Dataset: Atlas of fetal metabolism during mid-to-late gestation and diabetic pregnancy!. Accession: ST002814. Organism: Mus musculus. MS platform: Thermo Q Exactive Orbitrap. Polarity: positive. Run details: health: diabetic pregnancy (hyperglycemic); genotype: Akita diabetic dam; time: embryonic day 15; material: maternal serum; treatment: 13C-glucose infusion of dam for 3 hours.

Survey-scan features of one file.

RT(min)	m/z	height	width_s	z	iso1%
4.19	184.117	2.8e4	31	-	-
4.19	247.091	2.7e4	15	-	-
4.19	327.154	2.4e4	19	-	-
4.25	119.070	1.5e5	22	-	-
4.25	194.117	1.0e5	329	-	-
4.25	212.176	7.8e4	44	-	-
4.25	258.080	7.8e4	22	-	-
4.25	338.086	6.5e4	41	-	-
4.25	241.106	5.6e4	60	-	-
4.25	227.138	5.0e4	41	-	-
4.25	237.113	3.6e4	13	-	-
4.25	236.112	2.9e4	67	-	-
4.25	223.096	2.4e4	22	-	-
4.29	262.164	1.6e5	41	1	18
4.29	254.140	1.3e5	16	-	-
4.29	212.127	1.1e5	29	-	-
4.29	252.124	1.0e5	22	-	-
4.29	212.105	9.6e4	38	-	-
4.29	212.084	9.0e4	76	-	-
4.29	208.098	8.8e4	16	-	-
4.29	148.096	8.0e4	29	-	-
4.29	213.094	6.8e4	101	-	-
4.29	368.207	6.7e4	13	-	-
4.29	164.037	4.9e4	22	-	-
4.29	148.060	4.7e4	28	-	-
4.29	101.060	4.5e4	22	-	-
4.29	210.113	4.4e4	19	-	-
4.29	252.053	4.3e4	22	-	-
4.29	372.147	4.3e4	16	-	-
4.29	212.114	3.5e4	13	-	-
4.29	212.109	3.2e4	28	-	-
4.29	255.133	3.1e4	22	-	-
4.29	212.053	2.9e4	28	-	-
4.29	253.143	2.9e4	16	-	-
4.29	251.128	2.5e4	15	-	-
4.29	480.160	2.1e4	22	-	-
4.29	186.087	1.7e4	23	-	-
4.35	132.095	3.3e5	38	-	-
4.35	268.174	1.8e5	16	-	-
4.35	144.057	1.1e5	29	-	-
4.35	212.014	8.2e4	22	-	-
4.35	194.048	5.9e4	31	-	-
4.35	297.179	4.7e4	16	-	-
4.35	269.073	4.7e4	32	-	-
4.35	293.169	4.4e4	16	-	-
4.35	350.143	3.2e4	26	-	-
4.35	366.191	2.8e4	13	-	-
4.35	100.112	2.6e4	123	-	-
4.35	365.206	2.1e4	60	-	-
4.35	198.112	2.0e4	57	-	-
4.40	132.112	2.1e5	13	-	-
4.40	413.372	2.0e5	19	1	23
4.40	132.094	1.7e5	26	-	-
4.40	132.091	1.6e5	20	-	-
4.40	118.050	1.5e5	13	-	-
4.40	144.082	1.3e5	29	-	-
4.40	144.096	1.2e5	29	-	-
4.40	232.128	1.0e5	35	-	-
4.40	144.148	1.0e5	32	-	-
4.40	411.356	1.0e5	13	-	-
4.40	144.097	9.9e4	22	-	-
4.40	204.141	9.8e4	45	-	-
4.40	162.021	7.3e4	16	-	-
4.40	178.086	5.4e4	32	-	-
4.40	144.114	5.3e4	23	-	-
4.40	438.195	5.0e4	19	-	-
4.40	210.079	4.8e4	22	-	-
4.40	205.117	3.9e4	23	-	-
4.40	618.389	3.8e4	20	-	-
4.40	137.026	3.6e4	26	-	-
4.40	144.092	3.4e4	29	-	-
4.40	195.087	3.1e4	73	-	-
4.40	302.206	3.0e4	39	-	-
4.40	325.142	2.9e4	45	-	-
4.40	263.159	2.6e4	13	-	-
4.40	326.108	2.2e4	25	-	-
4.46	133.099	2.2e5	42	-	-
4.46	221.091	1.7e5	29	1	15
4.46	200.175	1.4e5	16	-	-
4.46	193.094	1.3e5	57	-	-
4.46	263.196	7.5e4	26	-	-
4.46	294.099	6.8e4	47	-	-
4.46	226.118	6.8e4	25	-	-
4.46	212.105	6.0e4	16	-	-
4.46	145.099	5.8e4	29	-	-
4.46	219.169	4.8e4	19	-	-
4.46	315.120	3.9e4	42	-	-
4.46	271.139	3.6e4	32	-	-
4.46	136.075	3.3e4	19	-	-
4.46	86.105	2.7e4	41	-	-
4.51	204.132	3.4e5	35	-	-
4.51	204.130	2.6e5	32	-	-
4.51	370.232	2.4e5	51	1	24
4.51	204.197	2.4e5	13	-	-
4.51	132.083	2.3e5	13	1	17
4.51	250.050	1.9e5	73	-	-
4.51	455.187	1.9e5	19	1	22
4.51	117.139	1.7e5	19	-	-
4.51	132.108	1.6e5	42	-	-
4.51	342.310	1.5e5	35	-	-
4.51	341.155	1.5e5	16	-	-
4.51	144.120	1.5e5	26	-	-
4.51	267.133	1.4e5	32	-	-
4.51	144.055	1.2e5	22	-	-
4.51	204.102	9.7e4	16	-	-
4.51	204.138	9.1e4	29	-	-
4.51	144.146	8.9e4	16	-	-
4.51	439.184	7.3e4	22	-	-
4.51	140.070	6.8e4	35	-	-
4.51	192.065	6.3e4	26	-	-
4.51	176.065	5.8e4	26	-	-
4.51	204.165	5.3e4	38	-	-
4.51	144.106	4.9e4	26	-	-
4.51	205.158	4.7e4	29	-	-
4.51	250.079	4.5e4	23	-	-
4.51	340.294	3.7e4	51	-	-
4.51	161.092	3.0e4	19	-	-
4.51	144.079	2.9e4	57	-	-
4.51	84.081	1.9e4	19	-	-
4.51	303.227	1.8e4	23	-	-
4.57	204.088	3.3e5	13	-	-
4.57	132.122	1.5e5	35	-	-
4.57	121.036	1.5e5	16	-	-
4.57	168.076	1.4e5	35	-	-
4.57	204.135	1.3e5	32	-	-
4.57	121.086	1.3e5	13	-	-
4.57	231.073	1.2e5	26	-	-
4.57	318.130	1.1e5	48	-	-
4.57	204.095	9.9e4	19	-	-
4.57	121.067	9.7e4	29	-	-
4.57	209.068	6.5e4	48	-	-
4.57	121.075	6.5e4	35	-	-
4.57	204.105	6.3e4	48	-	-
4.57	423.181	5.6e4	26	-	-
4.57	241.079	5.6e4	29	-	-
4.57	154.083	4.2e4	29	-	-
4.57	121.090	4.1e4	13	-	-
4.57	445.163	3.8e4	66	-	-
4.57	152.070	3.2e4	54	-	-
4.57	144.126	3.0e4	22	-	-
4.57	110.071	2.4e4	26	-	-
4.62	132.098	3.5e5	39	-	-
4.62	122.069	2.0e5	32	-	-
4.62	205.120	1.7e5	26	-	-
4.62	133.107	1.2e5	45	-	-
4.62	85.028	1.2e5	29	-	-
4.62	121.037	1.2e5	32	-	-
4.62	145.049	6.1e4	35	-	-
4.62	261.120	4.9e4	45	-	-
4.62	768.396	2.7e4	29	-	-
4.62	115.123	2.5e4	47	-	-
4.62	86.076	2.4e4	32	-	-
4.62	192.134	2.3e4	16	-	-
4.62	135.109	1.8e4	22	-	-
4.67	204.156	3.8e5	19	-	-
4.67	204.115	3.5e5	29	-	-
4.67	334.092	2.0e5	32	1	22
4.67	204.107	1.1e5	16	-	-
4.67	219.097	9.1e4	42	-	-
4.67	144.122	7.0e4	22	-	-
4.67	231.144	5.8e4	23	-	-
4.67	416.259	2.9e4	29	-	-
4.67	211.143	1.9e4	22	-	-
4.72	118.101	3.7e5	29	-	-
4.72	204.042	1.8e5	29	-	-
4.72	102.066	1.7e5	32	-	-
4.72	132.081	1.4e5	41	-	-
4.72	121.087	1.2e5	22	-	-
4.72	121.108	1.2e5	25	-	-
4.72	204.082	1.1e5	29	-	-
4.72	514.310	7.3e4	45	-	-
4.72	118.098	6.9e4	38	-	-
4.72	176.139	5.9e4	22	-	-
4.72	321.201	5.5e4	13	-	-
4.72	193.154	4.5e4	16	-	-
4.72	350.191	4.0e4	26	-	-
4.72	314.106	3.9e4	35	-	-
4.72	120.077	3.7e4	29	-	-
4.72	319.053	2.8e4	19	-	-
4.72	523.197	2.5e4	19	-	-
4.72	86.118	2.1e4	22	-	-
4.78	132.116	1.8e5	19	-	-
4.78	118.081	1.6e5	22	-	-
4.78	121.057	1.4e5	29	-	-
4.78	235.164	1.0e5	25	-	-
4.78	121.107	9.6e4	38	-	-
4.78	118.105	7.3e4	35	-	-
4.78	174.112	7.3e4	41	-	-
4.78	132.125	7.1e4	26	-	-
4.78	308.140	5.6e4	25	-	-
4.78	285.154	4.9e4	38	-	-
4.78	318.094	4.4e4	25	-	-
4.78	340.112	4.0e4	35	-	-
4.78	545.179	4.0e4	29	-	-
4.78	207.130	3.7e4	26	-	-
4.78	306.165	3.3e4	32	-	-
4.78	201.195	3.2e4	16	-	-
4.78	265.138	3.0e4	25	-	-
4.78	444.235	2.9e4	44	-	-
4.78	107.967	2.6e4	22	-	-
